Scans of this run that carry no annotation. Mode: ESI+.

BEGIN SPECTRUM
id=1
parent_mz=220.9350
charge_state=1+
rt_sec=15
90.9767 (100), 91.0175 (4)
END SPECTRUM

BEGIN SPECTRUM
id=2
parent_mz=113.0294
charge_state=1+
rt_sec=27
72.9375 (100), 90.9479 (41), 71.9297 (36), 113.0294 (18)
53.9397 (12), 108.9585 (12), 86.9734 (1), 70.9422 (1)
80.0497 (1), 88.9526 (1)
END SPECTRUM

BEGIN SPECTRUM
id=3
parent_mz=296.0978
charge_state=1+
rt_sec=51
296.0987 (100), 175.0904 (64), 177.0853 (45), 249.0902 (19)
176.0942 (16), 190.0701 (12), 73.0109 (11), 232.9307 (10)
178.0892 (10), 75.0065 (10)
END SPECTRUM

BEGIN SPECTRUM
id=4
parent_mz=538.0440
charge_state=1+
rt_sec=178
350.9772 (100), 304.9893 (24), 322.9821 (21), 351.9799 (9)
323.9838 (1), 305.9949 (1)
END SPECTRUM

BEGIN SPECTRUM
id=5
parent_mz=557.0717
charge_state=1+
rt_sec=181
367.9933 (100), 368.9979 (16), 324.0040 (11), 91.8662 (8)
544.5994 (7), 291.8743 (6), 80.9484 (6), 247.9021 (6)
162.9774 (6), 274.9499 (5)
END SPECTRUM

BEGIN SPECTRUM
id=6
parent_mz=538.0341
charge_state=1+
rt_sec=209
297.9406 (100), 142.0688 (75), 350.9676 (62), 322.9726 (58)
305.9872 (58), 351.9747 (50), 466.9975 (45), 352.9830 (34)
308.0027 (34), 188.0744 (34)
END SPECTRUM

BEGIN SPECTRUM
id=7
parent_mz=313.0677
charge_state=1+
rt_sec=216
190.0325 (100), 295.0575 (63), 248.9021 (20), 142.0332 (18)
313.0695 (16), 192.9120 (13), 266.9109 (13), 208.0443 (10)
173.0711 (10), 220.9069 (10)
END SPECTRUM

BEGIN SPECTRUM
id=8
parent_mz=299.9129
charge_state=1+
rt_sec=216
190.0323 (100), 192.0275 (95), 253.8817 (39), 144.0483 (30)
146.0443 (30), 191.0347 (29), 193.0317 (23), 215.9022 (21)
197.8915 (18), 276.8978 (18)
END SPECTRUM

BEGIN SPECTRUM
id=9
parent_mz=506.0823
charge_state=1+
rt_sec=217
319.0156 (100), 337.0262 (51), 506.0826 (37), 283.9996 (31)
265.9889 (18), 291.0385 (12), 320.0183 (7), 435.0457 (6)
303.0382 (5), 460.0948 (3)
END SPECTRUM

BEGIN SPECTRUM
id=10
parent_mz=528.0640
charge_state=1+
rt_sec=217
528.0648 (100), 482.0793 (19), 210.0560 (4), 340.9971 (4)
91.8656 (4), 262.1177 (3), 313.0173 (2), 108.0968 (2)
59.9222 (2)
END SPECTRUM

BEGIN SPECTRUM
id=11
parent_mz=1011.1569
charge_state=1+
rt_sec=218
319.0156 (100), 506.0826 (91), 337.0262 (58), 283.9996 (15)
291.0383 (11), 507.0848 (9), 435.0457 (8), 265.9889 (6)
320.0189 (6), 303.0386 (4)
END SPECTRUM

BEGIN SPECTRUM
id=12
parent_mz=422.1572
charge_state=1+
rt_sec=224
293.0993 (100), 130.0654 (72), 422.1570 (13), 175.0900 (10)
294.1020 (8), 131.0685 (4), 188.0745 (3), 217.1435 (2)
89.9594 (1)
END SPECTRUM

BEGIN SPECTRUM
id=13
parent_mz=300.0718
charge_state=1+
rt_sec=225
190.0324 (100), 192.0272 (96), 253.8810 (40), 191.0353 (31)
144.0482 (29), 300.0720 (28), 146.0434 (28), 193.0316 (21)
197.8911 (19), 215.9021 (18)
END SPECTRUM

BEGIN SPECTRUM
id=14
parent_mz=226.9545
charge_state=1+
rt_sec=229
208.0429 (100), 120.0446 (77), 178.0324 (52), 209.0468 (26)
90.9768 (20), 226.9549 (13), 121.0482 (13), 179.0362 (12)
221.9052 (11), 203.9387 (10)
END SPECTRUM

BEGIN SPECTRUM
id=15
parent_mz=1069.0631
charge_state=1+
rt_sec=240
188.0743 (100), 535.0353 (31), 302.9882 (30), 348.9771 (25)
301.9814 (21), 293.9577 (15), 319.9907 (11), 142.0688 (10)
144.0843 (9), 189.0780 (6)
END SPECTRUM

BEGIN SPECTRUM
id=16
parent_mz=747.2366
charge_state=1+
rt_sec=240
238.0714 (100), 224.0556 (65), 137.0234 (31), 132.0034 (26)
196.0610 (18), 206.0446 (17), 268.0195 (16), 150.0143 (13)
178.0505 (10), 91.8685 (10)
END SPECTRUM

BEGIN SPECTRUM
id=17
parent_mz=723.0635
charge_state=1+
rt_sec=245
224.0556 (100), 325.9511 (75), 368.9938 (43), 500.0156 (27)
365.0072 (20), 412.9830 (19), 454.0113 (13), 137.0237 (13)
587.0481 (12), 178.0501 (11)
END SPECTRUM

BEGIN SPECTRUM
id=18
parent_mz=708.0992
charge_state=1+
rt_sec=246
280.0132 (100), 298.0234 (79), 268.0138 (62), 162.0552 (58)
210.9917 (48), 347.0093 (40), 398.0196 (37), 224.0556 (36)
286.0239 (32), 372.0395 (29)
END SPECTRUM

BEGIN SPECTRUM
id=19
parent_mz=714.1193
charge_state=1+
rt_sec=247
268.0195 (100), 132.0033 (82), 224.0564 (18), 355.0510 (10)
491.0707 (9), 268.0457 (8), 269.0235 (8), 486.7004 (5)
126.9046 (4), 235.0274 (4)
END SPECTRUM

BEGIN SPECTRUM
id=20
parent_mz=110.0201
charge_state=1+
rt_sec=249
87.0042 (100), 96.0094 (16), 77.9989 (6), 81.0703 (5)
69.9345 (4), 67.0548 (4), 68.9951 (3), 79.0546 (3)
72.9376 (2), 91.8675 (2)
END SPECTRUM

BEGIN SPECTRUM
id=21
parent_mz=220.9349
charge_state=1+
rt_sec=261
90.9768 (100), 84.9602 (18), 163.1140 (7), 156.9705 (7)
149.9025 (6), 178.1693 (6), 83.9834 (5), 76.9450 (5)
END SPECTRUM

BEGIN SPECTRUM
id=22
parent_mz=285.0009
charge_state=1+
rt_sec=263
261.9851 (100), 279.9954 (70), 121.0288 (17), 262.9886 (12)
285.0017 (8), 72.0275 (6), 85.1032 (5)
END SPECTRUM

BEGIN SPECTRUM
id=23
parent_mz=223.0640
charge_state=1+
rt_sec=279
223.0643 (100), 119.0490 (12), 207.0318 (11), 58.0658 (8)
95.0854 (8), 59.8900 (8), 178.0328 (7), 85.0641 (7)
102.9001 (7), 204.2246 (7)
END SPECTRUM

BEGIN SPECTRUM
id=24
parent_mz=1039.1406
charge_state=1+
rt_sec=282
210.0562 (100), 317.0394 (64), 324.9713 (26), 370.9584 (24)
318.0428 (16), 558.0243 (13), 91.8649 (10), 319.0403 (8)
504.1046 (7), 634.5544 (6)
END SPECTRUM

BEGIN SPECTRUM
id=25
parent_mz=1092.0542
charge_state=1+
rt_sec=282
210.0564 (100), 324.9698 (32), 370.9588 (18), 558.0204 (8)
557.0178 (7), 268.0127 (7), 119.0423 (7), 212.9305 (6)
454.0448 (6), 95.0228 (5)
END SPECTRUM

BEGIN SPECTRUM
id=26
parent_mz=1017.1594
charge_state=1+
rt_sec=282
348.9767 (100), 302.9890 (93), 295.0569 (33), 188.0742 (18)
535.0400 (6), 317.0048 (5), 349.9818 (5), 201.9619 (5)
183.9531 (4), 296.0627 (4)
END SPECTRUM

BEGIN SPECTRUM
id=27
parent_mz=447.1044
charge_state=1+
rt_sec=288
260.0381 (100), 188.0744 (92), 232.0435 (30), 142.0687 (15)
119.0161 (12), 73.0107 (9), 191.0154 (9), 231.0370 (7)
101.0061 (7), 261.0448 (7)
END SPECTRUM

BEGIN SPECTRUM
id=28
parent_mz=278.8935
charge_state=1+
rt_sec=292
80.9481 (100), 149.0235 (60), 219.0575 (15), 90.9769 (13)
64.9778 (12), 57.0703 (4), 66.8868 (4)
END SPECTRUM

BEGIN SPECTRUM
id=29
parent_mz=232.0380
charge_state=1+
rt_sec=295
232.0383 (100), 190.0323 (98), 191.0354 (21), 131.0077 (13)
70.9953 (10), 84.9600 (7), 120.0444 (6), 192.0280 (6)
91.8682 (4), 162.9790 (4)
END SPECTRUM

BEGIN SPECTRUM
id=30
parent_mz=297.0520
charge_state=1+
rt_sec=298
190.0323 (100), 297.0533 (83), 191.0355 (77), 192.0271 (61)
142.0322 (21), 173.0711 (14), 250.9388 (13), 232.9284 (11)
143.0359 (10), 114.0374 (9)
END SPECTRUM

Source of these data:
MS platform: Q Exactive
Sample: treatment: iron added; run type: standard
Title: Cheese culture extracts 20190516
